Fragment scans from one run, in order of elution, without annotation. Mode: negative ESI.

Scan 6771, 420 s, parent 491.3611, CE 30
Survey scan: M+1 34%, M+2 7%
(175.1170,0.01); (235.1018,0.01); (331.2682,0.01); (433.2646,1.00); (434.2668,0.13); (445.3581,0.02); (491.3630,0.05)

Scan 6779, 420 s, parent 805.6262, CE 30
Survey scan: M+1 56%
(96.9607,0.02); (168.0434,0.02); (224.0694,0.02); (255.2336,0.26); (256.2371,0.08); (281.2495,0.54); (282.2527,0.25); (283.2644,0.05); (391.2343,0.02); (409.2446,0.02); (480.3099,0.02); (481.3119,0.01); (503.0582,0.01); (627.5231,1.00); (628.5247,0.20); (741.6107,0.02); (759.6211,0.04); (805.6166,0.09)

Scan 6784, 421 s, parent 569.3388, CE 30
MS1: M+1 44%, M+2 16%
(135.1388,0.01); (379.3333,0.01); (391.2355,0.65); (392.1816,0.02); (392.2375,1.00); (393.2353,0.84); (394.2375,0.07); (490.4375,0.02); (506.3266,0.03); (507.3246,0.04); (524.3344,0.03); (525.3331,0.06); (531.6863,0.01)

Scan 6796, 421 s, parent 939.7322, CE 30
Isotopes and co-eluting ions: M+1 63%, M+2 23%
(99.8977,0.04); (99.9266,0.09); (116.9290,1.00); (117.9289,0.11); (279.2339,0.17); (280.2375,0.05); (281.2493,0.08); (528.1931,0.08); (541.2078,0.06); (542.2135,0.10); (543.2145,0.12); (615.4913,0.05)

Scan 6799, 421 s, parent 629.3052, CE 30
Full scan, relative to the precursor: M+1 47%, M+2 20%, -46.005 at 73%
(70.0548,0.02); (96.9608,0.03); (251.2068,0.01); (255.2350,0.04); (297.2428,0.06); (329.0023,0.02); (362.2401,0.01); (461.0142,0.02); (461.0993,0.47); (461.1847,0.01); (462.1004,0.11); (557.4017,0.02); (575.1895,0.04); (582.5499,0.02); (583.1783,0.02); (583.2098,0.02); (583.2999,1.00); (584.3007,0.19)

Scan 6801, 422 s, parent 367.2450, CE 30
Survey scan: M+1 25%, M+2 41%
(130.0879,1.00); (231.0677,0.06); (264.9405,0.06); (297.1151,0.11); (298.1215,0.14); (303.1890,0.06); (324.3285,0.14)

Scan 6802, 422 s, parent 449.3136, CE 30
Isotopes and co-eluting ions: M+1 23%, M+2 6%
(179.0341,0.35); (184.0062,0.39); (225.0088,0.59); (271.0327,0.83); (341.9207,0.37); (370.7663,0.50); (391.2188,1.00)

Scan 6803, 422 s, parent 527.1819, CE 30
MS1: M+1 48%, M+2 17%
(76.0144,0.01); (116.9288,0.18); (189.1092,0.02); (194.8264,0.01); (265.9315,0.01); (391.1870,0.02); (391.2354,1.00); (391.3021,0.02); (392.2379,0.13); (393.2362,0.05); (394.2355,0.08); (433.2672,0.02); (463.2712,0.03); (465.2554,0.04); (481.2841,0.08)

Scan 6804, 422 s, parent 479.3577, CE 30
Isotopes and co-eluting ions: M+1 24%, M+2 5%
(85.9571,0.01); (106.0930,0.01); (258.0316,0.01); (360.3640,0.01); (391.2349,0.11); (463.2765,0.01); (479.3581,1.00)

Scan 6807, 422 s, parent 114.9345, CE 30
(97.9319,0.02); (114.9345,1.00)

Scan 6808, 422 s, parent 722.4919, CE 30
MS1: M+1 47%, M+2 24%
(78.9592,0.01); (116.9287,0.02); (152.9960,0.03); (241.2182,0.05); (242.2211,0.02); (253.2178,0.01); (255.2335,0.04); (256.2376,0.01); (269.2500,0.02); (270.2511,0.01); (277.2180,0.03); (279.2340,0.12); (280.2384,0.01); (281.2482,0.01); (303.2336,0.01); (704.2303,0.01); (722.4905,1.00)

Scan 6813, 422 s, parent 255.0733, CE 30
(57.3861,0.95); (60.6792,1.00); (87.5195,0.86)

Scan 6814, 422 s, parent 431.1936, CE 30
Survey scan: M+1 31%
(84.8976,0.02); (100.9338,0.04); (112.9993,0.02); (114.9645,0.02); (137.9182,0.02); (160.9009,0.03); (162.9168,0.14); (177.9041,0.08); (178.9114,0.26); (190.7858,0.02); (201.9395,0.02); (413.1848,0.17); (431.1944,1.00)

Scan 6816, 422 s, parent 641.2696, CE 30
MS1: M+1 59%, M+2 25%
(99.9262,0.02); (116.9290,1.00); (117.9293,0.05); (391.2357,0.02); (425.1977,0.04); (463.0990,0.02); (463.2753,0.42); (464.2768,0.05); (470.2162,0.04); (471.2135,0.06); (505.3228,0.34); (506.3255,0.06); (507.3203,0.03); (508.3234,0.05); (579.3450,0.02); (585.3009,0.02); (594.5520,0.03); (595.3691,0.02)

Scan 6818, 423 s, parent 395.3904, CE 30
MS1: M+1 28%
(141.8216,0.01); (395.3911,1.00)

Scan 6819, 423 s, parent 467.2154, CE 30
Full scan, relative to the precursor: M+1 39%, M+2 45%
(51.9138,0.05); (291.1122,0.01); (409.1376,0.15); (410.1374,0.02); (427.1452,0.01); (451.1841,0.03); (467.2158,1.00)

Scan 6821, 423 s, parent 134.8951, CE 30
(134.0480,0.01); (134.8665,0.04); (134.8952,1.00); (134.9168,0.01); (134.9222,0.01); (134.9397,0.01)

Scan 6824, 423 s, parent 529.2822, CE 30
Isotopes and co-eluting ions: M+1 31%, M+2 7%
(116.9292,0.18); (154.1864,0.08); (154.8287,0.07); (242.8374,0.09); (391.2365,0.30); (392.2380,0.57); (393.2348,0.47); (394.2397,0.09); (447.8059,0.08); (511.1693,1.00); (512.1725,0.24)

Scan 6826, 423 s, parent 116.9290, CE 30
(99.9262,0.02); (116.9291,1.00)

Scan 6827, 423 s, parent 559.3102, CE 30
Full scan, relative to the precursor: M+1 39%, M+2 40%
(86.0257,0.17); (165.1274,0.17); (203.0320,0.16); (227.2035,0.36); (250.0400,0.19); (391.2366,1.00); (507.2996,0.19); (559.3074,0.97)

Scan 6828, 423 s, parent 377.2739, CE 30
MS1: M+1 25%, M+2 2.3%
(89.8963,0.90); (103.0177,1.00); (103.1212,0.94); (295.0974,1.00)

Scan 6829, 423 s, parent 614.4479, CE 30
(79.9575,0.01); (80.9657,0.02); (281.2502,0.02); (283.2645,0.03); (294.2455,0.02); (348.2243,0.01); (356.9563,0.01); (381.2106,0.02); (382.2143,0.02); (409.2041,0.03); (410.2085,0.03); (568.5367,0.03); (614.4503,1.00)

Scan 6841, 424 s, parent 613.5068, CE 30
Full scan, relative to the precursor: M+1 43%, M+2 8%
(80.9653,0.03); (116.9292,0.04); (273.0787,0.05); (281.2497,0.18); (294.2462,0.03); (348.9201,0.09); (366.1510,0.03); (381.2086,0.36); (382.2108,0.05); (388.9689,0.06); (389.9706,0.06); (390.9671,0.15); (391.9684,0.03); (409.2030,1.00); (410.2100,0.13); (463.0084,0.07); (477.2668,0.06); (568.5320,0.08)

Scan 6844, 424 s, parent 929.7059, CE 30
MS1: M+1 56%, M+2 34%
(96.9613,0.01); (99.9263,0.06); (114.9345,0.03); (116.9289,1.00); (117.9290,0.05); (241.2162,0.01); (255.2341,0.02); (283.2676,0.01); (627.2576,0.01); (645.5314,0.02)

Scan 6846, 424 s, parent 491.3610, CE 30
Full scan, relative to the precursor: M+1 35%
(331.2697,0.01); (395.3921,0.01); (433.2648,1.00); (434.2660,0.12); (445.3560,0.02); (491.3626,0.09)

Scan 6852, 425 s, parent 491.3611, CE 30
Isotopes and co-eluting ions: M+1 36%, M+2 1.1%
(198.1366,0.04); (225.0086,0.22); (313.2855,0.04); (421.1909,0.05); (433.2666,0.06); (434.2669,0.57); (435.2647,1.00); (436.2676,0.11)

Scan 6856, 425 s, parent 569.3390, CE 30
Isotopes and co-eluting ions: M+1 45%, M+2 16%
(391.2351,1.00); (392.2377,0.13); (409.2462,0.01); (505.3231,0.03); (523.3323,0.05)

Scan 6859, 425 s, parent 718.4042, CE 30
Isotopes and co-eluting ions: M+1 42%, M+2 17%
(80.9654,0.16); (116.9290,1.00); (152.9966,0.10); (241.2180,0.17); (253.2182,0.53); (255.2335,0.36); (267.2328,0.11); (281.2498,0.18); (282.2527,0.11); (308.2613,0.19); (350.2375,0.27); (392.1909,0.30); (600.3991,0.29); (603.3503,0.14); (604.3553,0.16); (616.4641,0.24); (618.4219,0.39); (718.4063,0.15)

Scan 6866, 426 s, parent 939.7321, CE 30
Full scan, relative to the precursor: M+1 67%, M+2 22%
(114.9348,0.04); (116.9290,1.00); (117.9292,0.11); (241.2189,0.07); (242.2271,0.04); (255.2339,0.07); (279.2335,0.12); (281.2485,0.06); (283.2605,0.04); (349.0359,0.04); (354.7802,0.04); (528.1851,0.09); (542.2122,0.05); (543.2072,0.11); (681.5914,0.04); (689.4722,0.04); (893.6126,0.05)

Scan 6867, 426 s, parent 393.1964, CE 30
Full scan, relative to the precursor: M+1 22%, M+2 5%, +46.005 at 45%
(335.1203,0.01); (375.1856,0.01); (393.1968,1.00)

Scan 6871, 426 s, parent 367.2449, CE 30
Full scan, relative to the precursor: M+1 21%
(95.9888,0.14); (130.0875,1.00); (135.9081,0.14); (151.1373,0.18); (298.1217,0.22)

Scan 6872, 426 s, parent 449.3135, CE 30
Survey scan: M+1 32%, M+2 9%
(207.8532,0.15); (227.0084,0.17); (271.0344,0.23); (391.2169,1.00); (393.1987,0.66); (395.1957,0.37)

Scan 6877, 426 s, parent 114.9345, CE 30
(97.9316,0.02); (114.9346,1.00)

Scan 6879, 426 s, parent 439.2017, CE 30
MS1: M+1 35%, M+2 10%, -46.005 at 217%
(217.8251,0.36); (393.1982,1.00)

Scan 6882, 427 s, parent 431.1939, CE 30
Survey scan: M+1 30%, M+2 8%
(57.0752,0.02); (130.8618,0.02); (160.8999,0.03); (162.9166,0.14); (177.9030,0.08); (178.9113,0.24); (187.9259,0.02); (205.9327,0.02); (413.1836,0.18); (414.1868,0.03); (431.1944,1.00)

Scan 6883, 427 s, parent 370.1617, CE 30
(93.0254,0.08); (163.1133,1.00); (193.1241,0.80); (194.1276,0.12); (223.0298,0.14); (246.2976,0.07); (266.9901,0.07); (323.3331,0.10); (337.2182,0.27); (355.0471,0.08)

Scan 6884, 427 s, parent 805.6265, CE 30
(96.9605,0.01); (116.9296,0.02); (168.0440,0.02); (224.0705,0.01); (255.2340,0.18); (256.2376,0.05); (281.2495,0.39); (282.2529,0.20); (283.2641,0.04); (391.2342,0.02); (503.0553,0.02); (627.3872,0.02); (627.5233,1.00); (628.5253,0.21); (741.6111,0.02); (745.5619,0.01); (759.6186,0.04); (760.6208,0.02)

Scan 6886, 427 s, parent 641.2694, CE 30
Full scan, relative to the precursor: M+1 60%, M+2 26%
(99.9262,0.02); (116.9289,1.00); (117.9290,0.04); (425.1970,0.03); (463.1006,0.02); (463.2749,0.38); (464.2795,0.05); (469.2129,0.02); (470.2163,0.03); (471.2133,0.04); (505.3223,0.34); (506.3238,0.04); (507.3206,0.02); (508.3264,0.04); (509.3225,0.02); (585.2998,0.02); (594.5532,0.02); (595.3724,0.03)

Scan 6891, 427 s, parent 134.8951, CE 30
(134.8682,0.04); (134.8952,1.00); (134.9167,0.01); (134.9219,0.01); (134.9398,0.01)

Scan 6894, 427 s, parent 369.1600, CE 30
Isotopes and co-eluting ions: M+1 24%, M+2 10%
(51.9562,0.13); (85.8662,0.13); (93.0116,0.13); (163.1132,1.00); (193.1239,0.82); (223.0296,0.17); (318.1574,0.13); (323.3337,0.15); (337.2211,0.40)

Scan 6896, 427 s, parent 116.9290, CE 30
(99.9262,0.02); (116.9290,1.00)

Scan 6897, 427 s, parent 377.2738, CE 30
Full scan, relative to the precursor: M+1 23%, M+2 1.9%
(51.5397,0.96); (56.4582,1.00); (162.8240,0.84); (163.7203,0.86); (207.9362,0.87); (374.3791,0.89)

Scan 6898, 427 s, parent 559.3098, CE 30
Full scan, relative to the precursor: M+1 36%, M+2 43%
(61.8954,0.15); (61.9888,0.23); (116.9289,0.19); (227.2036,0.33); (271.9977,0.18); (391.2348,1.00); (461.1021,0.17); (464.8373,0.18); (559.3093,0.78)

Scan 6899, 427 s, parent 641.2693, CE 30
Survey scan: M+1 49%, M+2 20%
(99.9262,0.04); (116.9289,1.00); (117.9292,0.14); (214.7628,0.02); (302.3717,0.02); (425.1955,0.07); (463.2751,0.33); (464.2780,0.16); (465.2740,0.02); (500.2311,0.02); (505.3220,0.29); (506.3251,0.16); (511.1694,0.32); (579.3508,0.02)

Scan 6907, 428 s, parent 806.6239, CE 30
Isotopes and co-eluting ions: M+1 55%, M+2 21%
(96.9604,0.07); (116.9288,0.01); (241.0122,0.01); (255.2339,0.07); (256.2370,0.01); (281.2497,0.04); (282.2531,0.03); (283.2644,0.04); (391.2350,0.01); (627.5235,0.22); (628.5259,0.23); (629.5247,0.03); (742.6152,0.01); (760.6234,0.01); (806.6212,1.00)

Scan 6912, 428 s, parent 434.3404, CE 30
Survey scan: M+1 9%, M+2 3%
(96.9605,0.10); (144.9620,0.03); (260.0728,0.02); (279.0344,0.01); (398.0739,0.01); (434.3406,1.00)

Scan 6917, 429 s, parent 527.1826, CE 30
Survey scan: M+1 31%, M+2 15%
(92.9824,0.02); (106.0840,0.02); (116.9289,0.14); (129.8954,0.02); (190.0078,0.02); (391.1697,0.03); (391.1808,0.02); (391.2353,1.00); (391.3028,0.02); (392.2389,0.12); (393.2365,0.06); (394.2379,0.08); (463.2789,0.05); (465.2557,0.05); (481.2881,0.05); (503.1315,0.02)

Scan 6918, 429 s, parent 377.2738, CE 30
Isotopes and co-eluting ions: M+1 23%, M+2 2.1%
(59.8697,0.89); (59.8824,0.92); (126.5277,0.94); (128.4344,1.00); (150.3922,0.92); (169.3747,0.92); (373.8141,0.91)

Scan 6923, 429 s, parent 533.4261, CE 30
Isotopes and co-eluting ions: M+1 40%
(96.9606,0.03); (100.9339,0.01); (116.9289,0.02); (180.8914,0.03); (201.0404,0.01); (206.2621,0.01); (242.8999,0.01); (245.8303,0.01); (246.8302,0.01); (261.8171,0.01); (333.2297,0.01); (401.0433,0.01); (533.4260,1.00)

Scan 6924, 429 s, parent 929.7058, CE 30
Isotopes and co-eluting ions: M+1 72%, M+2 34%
(96.9605,0.02); (99.9265,0.06); (114.9345,0.02); (116.9290,1.00); (117.9291,0.05); (241.2197,0.01); (283.2647,0.01); (645.5338,0.02)

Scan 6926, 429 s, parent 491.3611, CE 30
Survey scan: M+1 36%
(56.0051,0.01); (395.3911,0.01); (433.2044,0.02); (433.2647,1.00); (434.2671,0.12); (445.3574,0.02); (491.3598,0.09)

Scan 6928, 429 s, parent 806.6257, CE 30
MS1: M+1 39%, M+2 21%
(96.9604,0.07); (116.9293,0.02); (168.0433,0.01); (241.0120,0.02); (255.2339,0.17); (256.2372,0.04); (281.2502,0.07); (282.2526,0.06); (283.2637,0.13); (329.2502,0.02); (331.2650,0.01); (359.2968,0.01); (391.2356,0.03); (627.5237,0.50); (628.5261,0.59); (629.5251,0.07); (760.6273,0.04); (806.6216,1.00)

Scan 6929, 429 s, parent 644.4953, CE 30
(96.9605,0.07); (114.0115,0.01); (116.9286,0.03); (117.9292,0.01); (125.9583,0.01); (218.8010,0.01); (255.2332,0.01); (311.2953,0.01); (424.1842,0.01); (425.1978,0.02); (466.2758,0.01); (511.1705,0.05); (512.1710,0.12); (513.1674,0.03); (627.5218,0.14); (644.4901,1.00)

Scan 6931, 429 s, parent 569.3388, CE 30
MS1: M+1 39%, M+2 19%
(391.2352,1.00); (392.2375,0.13); (505.3230,0.03); (523.3328,0.04)

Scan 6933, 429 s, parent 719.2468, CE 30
(78.9595,0.06); (116.9289,1.00); (117.9297,0.04); (152.9960,0.14); (171.0069,0.06); (227.2023,0.09); (239.2028,0.03); (241.2181,0.32); (253.2181,0.93); (254.2225,0.05); (255.2337,0.62); (256.2372,0.04); (267.2336,0.20); (269.2499,0.03); (281.2488,0.10); (282.2534,0.03); (628.5312,0.04); (673.5648,0.03)

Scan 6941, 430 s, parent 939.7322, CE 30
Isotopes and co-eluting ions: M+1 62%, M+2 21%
(99.9261,0.06); (114.9340,0.05); (116.9290,1.00); (117.9291,0.15); (236.1074,0.05); (241.2195,0.06); (255.2337,0.06); (279.2339,0.13); (281.2504,0.11); (528.1879,0.09); (541.2063,0.04); (542.2156,0.09); (543.2127,0.08); (628.8365,0.04)

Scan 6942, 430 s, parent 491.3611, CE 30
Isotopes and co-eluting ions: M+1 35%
(58.9313,0.03); (83.0235,0.04); (132.8731,0.03); (331.3814,0.03); (433.2625,0.06); (434.2665,0.50); (435.2641,1.00); (436.2672,0.08); (456.1845,0.04)

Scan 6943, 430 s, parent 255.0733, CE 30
(115.0573,0.91); (163.8209,0.84); (170.1258,1.00)

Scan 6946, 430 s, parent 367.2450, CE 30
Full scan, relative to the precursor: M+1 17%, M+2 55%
(135.0790,0.64); (298.1219,1.00)

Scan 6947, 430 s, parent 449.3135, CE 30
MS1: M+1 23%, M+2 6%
(79.9709,0.06); (225.0088,0.10); (271.0349,0.19); (279.0973,0.08); (382.4525,0.09); (391.2172,1.00); (427.6705,0.08)

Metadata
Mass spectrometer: Thermo Orbitrap Exploris 120
Strain: isolate FR1
Material: sterilized milk culture
Group: thermophile
Method: negative ion mode
Treatment: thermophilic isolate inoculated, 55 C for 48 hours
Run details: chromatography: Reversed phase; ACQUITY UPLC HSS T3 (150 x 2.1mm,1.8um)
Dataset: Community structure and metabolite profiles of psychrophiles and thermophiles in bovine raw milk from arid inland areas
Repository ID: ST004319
